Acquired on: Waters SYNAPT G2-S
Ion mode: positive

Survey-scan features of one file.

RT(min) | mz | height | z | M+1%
17.12 | 364.8253 | 3.7e2 | - | -
17.18 | 339.8331 | 1.4e3 | - | -
17.18 | 347.8499 | 9.3e2 | - | -
17.18 | 474.7701 | 6.7e2 | - | -
17.18 | 309.8541 | 6.1e2 | - | -
17.18 | 370.8410 | 5.7e2 | - | -
17.18 | 501.7645 | 4.1e2 | - | -
17.18 | 441.7561 | 4.0e2 | - | -
17.26 | 329.8433 | 1.2e3 | - | -
17.26 | 308.8719 | 1.1e3 | - | -
17.26 | 385.8063 | 8.0e2 | - | -
17.26 | 470.7975 | 6.7e2 | - | -
17.26 | 487.7621 | 6.1e2 | - | -
17.26 | 454.7905 | 6.0e2 | - | -
17.26 | 453.7906 | 4.5e2 | - | -
17.26 | 449.7785 | 4.4e2 | - | -
17.26 | 484.7490 | 4.1e2 | - | -
17.26 | 577.7277 | 3.5e2 | - | -
17.26 | 376.8595 | 3.5e2 | - | -
17.26 | 455.7967 | 3.3e2 | - | -
17.26 | 360.8410 | 2.9e2 | - | -
17.26 | 294.8391 | 2.5e2 | - | -
17.31 | 385.8408 | 1.6e3 | - | -
17.31 | 292.9025 | 6.3e2 | - | -
17.31 | 386.8384 | 5.1e2 | - | -
17.31 | 356.8047 | 5.1e2 | - | -
17.31 | 461.7719 | 4.2e2 | - | -
17.31 | 359.8401 | 3.6e2 | - | -
17.31 | 635.1365 | 2.7e2 | - | -
17.39 | 359.8325 | 4.2e2 | - | -
17.39 | 485.7631 | 3.7e2 | - | -
17.39 | 395.7989 | 3.1e2 | - | -
17.39 | 529.7522 | 2.9e2 | - | -
17.45 | 379.8226 | 8.8e2 | - | -
17.45 | 419.7737 | 6.2e2 | - | -
17.45 | 439.7937 | 5.4e2 | - | -
17.45 | 393.8250 | 5.2e2 | - | -
17.45 | 417.7702 | 4.0e2 | - | -
17.45 | 354.8693 | 3.7e2 | - | -
17.45 | 319.8429 | 3.2e2 | - | -
